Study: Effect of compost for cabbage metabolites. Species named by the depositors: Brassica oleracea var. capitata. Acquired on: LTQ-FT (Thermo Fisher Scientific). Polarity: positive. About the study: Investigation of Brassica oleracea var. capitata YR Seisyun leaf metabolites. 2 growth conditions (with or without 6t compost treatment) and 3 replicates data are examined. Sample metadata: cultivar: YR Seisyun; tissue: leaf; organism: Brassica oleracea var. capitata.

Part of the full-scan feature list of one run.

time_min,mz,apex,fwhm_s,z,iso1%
2.22,154.999,8.2e3,14,-,-
2.22,1080.493,7.6e3,18,-,-
2.22,1101.560,7.2e3,11,-,-
2.22,829.893,7.0e3,14,-,-
2.31,154.000,1.2e4,10,-,-
2.34,267.951,4.5e4,23,-,-
2.34,810.436,3.9e4,21,-,-
2.34,540.613,3.8e4,7,-,-
2.34,609.238,3.4e4,10,-,-
2.34,810.339,2.6e4,10,2,79
2.34,810.455,2.0e4,7,-,-
2.34,405.210,1.7e4,7,-,-
2.34,304.636,1.3e4,13,-,-
2.34,307.989,1.3e4,12,-,-
2.34,405.461,1.3e4,7,-,-
2.34,154.001,1.2e4,7,-,-
2.34,609.228,1.0e4,7,-,-
2.34,1081.224,7.4e3,10,-,-
2.37,1124.722,1.2e4,55,-,-
2.37,154.001,9.4e3,8,-,-
2.39,235.179,3.9e4,10,-,-
2.45,236.184,2.5e4,7,-,-
2.54,304.641,4.8e4,9,-,-
2.54,405.209,2.0e4,7,-,-
2.54,405.447,1.8e4,7,-,-
2.54,834.911,1.7e4,7,-,-
2.54,405.460,1.5e4,7,-,-
2.54,405.201,1.5e4,7,-,-
2.54,609.230,1.5e4,9,-,-
2.54,551.352,1.3e4,6,-,-
2.54,608.274,1.3e4,7,-,-
2.54,269.948,1.2e4,6,-,-
2.54,570.326,9.7e3,6,-,-
2.54,203.096,8.0e3,7,-,-
2.54,819.917,7.9e3,7,-,-
2.54,154.999,7.1e3,9,-,-
2.54,405.470,7.0e3,9,-,-
2.57,1102.618,7.4e3,14,-,-
2.70,1123.719,2.1e4,114,1,60
2.73,1360.766,3.8e4,12,2,146
2.73,380.032,3.6e4,13,-,-
2.73,154.001,2.8e4,12,-,-
2.73,641.272,2.6e4,12,-,-
2.73,304.636,2.4e4,12,2,24
2.73,304.645,2.3e4,12,-,-
2.73,307.989,1.9e4,17,-,-
2.73,541.282,1.8e4,9,-,-
2.73,1080.891,1.5e4,15,-,-
2.73,269.948,1.4e4,7,-,-
2.73,154.999,1.4e4,22,-,-
2.73,657.266,1.4e4,24,1,61
2.73,608.275,1.2e4,12,-,-
2.73,1361.216,1.2e4,7,-,-
2.73,153.999,1.2e4,14,-,-
2.73,562.338,1.0e4,12,-,-
2.73,154.997,1.0e4,13,-,-
2.73,1081.225,9.9e3,10,-,-
2.73,203.094,9.0e3,7,-,-
2.73,1218.523,8.9e3,7,-,-
2.73,308.977,8.2e3,10,-,-
2.73,810.286,7.7e3,21,-,-
2.73,1101.558,7.6e3,14,1,44
2.73,405.469,7.4e3,21,-,-
2.73,545.945,7.3e3,15,-,-
2.73,810.805,7.0e3,19,-,-
2.77,1118.725,4.6e4,15,-,-
2.77,405.210,2.7e4,12,-,-
2.77,834.410,2.0e4,12,2,90
2.77,1080.557,1.7e4,14,-,-
2.77,313.992,1.7e4,12,-,-
2.77,1495.756,1.3e4,17,-,-
2.77,626.346,1.1e4,15,-,-
2.77,223.528,1.0e4,10,-,-
2.77,306.980,9.1e3,14,-,-
2.77,550.853,8.2e3,24,-,-
2.77,154.996,7.8e3,9,-,-
2.77,405.456,7.8e3,9,-,-
2.77,822.411,7.6e3,14,-,-
2.77,265.949,7.0e3,15,-,-
2.79,1114.556,2.9e4,13,2,123
2.79,405.461,2.6e4,14,-,-
2.79,570.326,1.9e4,19,2,65
2.79,551.353,1.8e4,19,-,-
2.79,579.271,1.6e4,15,-,-
2.79,405.201,1.6e4,12,2,53
2.79,309.986,1.5e4,12,-,-
2.79,154.999,1.3e4,12,-,-
2.79,203.096,9.1e3,18,-,-
2.79,829.392,8.9e3,17,-,-
2.79,1125.656,8.0e3,17,-,-
2.79,154.998,7.9e3,15,-,-
2.82,405.196,2.7e4,14,2,31
2.82,610.273,2.2e4,20,1,36
2.82,304.634,2.2e4,14,2,26
2.82,811.902,2.0e4,10,-,-
2.82,405.452,1.2e4,14,-,-
2.82,153.998,1.2e4,14,-,-
2.82,818.398,1.1e4,15,-,-
2.85,811.400,4.8e4,14,1,11
2.85,405.447,2.3e4,14,-,-
2.85,1362.771,1.9e4,15,-,-
2.85,311.988,1.5e4,14,1,28
2.85,1120.731,1.5e4,14,-,-
2.85,609.230,1.3e4,27,-,-
2.85,611.263,9.8e3,10,-,-
2.85,835.412,9.5e3,39,-,-
2.85,534.938,9.5e3,19,3,92
2.85,1220.568,8.4e3,12,-,-
2.85,1125.543,8.1e3,17,-,-
2.85,1102.777,8.0e3,15,-,-
2.85,642.276,7.7e3,21,-,-
2.93,304.642,4.5e4,12,-,-
2.93,154.001,1.6e4,6,-,-
3.00,236.184,4.7e4,11,-,-
3.00,1362.269,2.6e4,11,-,-
3.00,154.001,1.4e4,7,-,-
3.02,267.951,4.8e4,20,-,-
3.02,304.641,4.4e4,9,-,-
3.02,377.042,1.7e4,11,-,-
3.02,154.000,1.6e4,9,-,-
3.02,309.986,1.2e4,9,-,-
3.02,269.948,1.0e4,7,-,-
3.10,267.950,2.2e4,8,-,-
3.13,540.612,3.0e4,6,-,-
3.19,609.269,3.8e4,12,-,-
3.47,307.989,7.6e3,22,-,-
3.52,265.954,2.2e4,14,1,23
3.55,236.182,1.0e4,17,-,-
3.57,405.210,3.1e4,6,-,-
3.57,380.032,2.7e4,42,1,14
3.57,312.998,2.7e4,6,-,-
3.57,641.271,2.7e4,6,1,31
3.57,405.461,2.3e4,6,-,-
3.57,834.410,2.3e4,6,2,92
3.57,154.001,2.1e4,6,-,-
3.57,612.289,2.1e4,6,-,-
3.57,551.353,2.0e4,11,-,-
3.57,304.646,1.8e4,8,-,-
3.57,405.196,1.8e4,8,-,-
3.57,609.314,1.7e4,6,-,-
3.57,309.986,1.5e4,8,-,-
3.57,579.271,1.4e4,8,-,-
3.57,405.201,1.4e4,6,-,-
3.57,269.948,1.4e4,8,-,-
3.57,379.039,1.3e4,8,-,-
3.57,1102.636,1.3e4,10,1,31
3.57,405.451,1.2e4,6,-,-
3.57,405.214,1.2e4,6,-,-
3.57,811.900,1.1e4,12,2,57
3.57,818.397,1.1e4,6,-,-
3.57,657.266,1.1e4,11,-,-
3.57,313.992,1.1e4,6,-,-
3.57,1120.730,1.0e4,14,-,-
3.57,203.096,1.0e4,6,-,-
3.57,405.219,9.1e3,8,-,-
3.57,154.999,8.9e3,8,-,-
3.57,609.221,8.8e3,13,-,-
3.57,1217.519,8.3e3,10,1,80
3.57,608.275,7.9e3,38,2,37
3.57,153.999,7.3e3,8,-,-
3.60,1360.764,3.0e4,8,2,189
3.60,405.447,1.5e4,8,-,-
3.60,1080.890,1.4e4,8,-,-
3.60,609.229,1.0e4,14,-,-
3.60,1101.771,1.0e4,14,-,-
3.60,154.999,8.0e3,8,-,-
3.60,265.952,7.8e3,8,-,-
3.60,153.998,7.3e3,8,-,-
3.70,236.184,2.9e4,10,-,-
3.76,561.843,8.8e3,153,-,-
3.84,307.989,1.1e4,8,-,-
3.84,1081.222,9.1e3,10,-,-
3.84,1080.553,8.5e3,19,-,-
3.93,540.612,4.1e4,7,3,77
3.93,265.954,3.7e4,15,-,-
3.93,304.634,3.5e4,10,-,-
3.93,235.176,3.1e4,14,-,-
3.93,405.196,2.7e4,10,2,38
3.93,1101.618,2.3e4,7,1,98
3.93,311.992,2.1e4,10,-,-
3.93,304.636,2.0e4,10,2,25
3.93,405.447,2.0e4,10,-,-
3.93,819.416,1.8e4,10,-,-
3.93,405.452,1.6e4,7,-,-
3.93,236.182,1.6e4,7,1,16
3.93,834.408,1.4e4,12,2,82
3.93,405.201,1.3e4,12,2,79
3.93,610.306,1.2e4,14,-,-
3.93,1080.889,1.2e4,19,-,-
3.93,818.396,1.2e4,10,2,89
3.93,378.031,1.2e4,14,-,-
3.93,154.000,1.1e4,17,-,-
3.93,579.270,1.1e4,12,-,-
3.93,154.997,1.1e4,10,-,-
3.93,153.999,1.1e4,10,-,-
3.93,570.325,1.0e4,15,-,-
3.93,1279.559,8.7e3,14,1,36
3.93,818.368,8.6e3,12,2,90
3.93,642.274,8.0e3,12,-,-
3.93,265.952,8.0e3,10,-,-
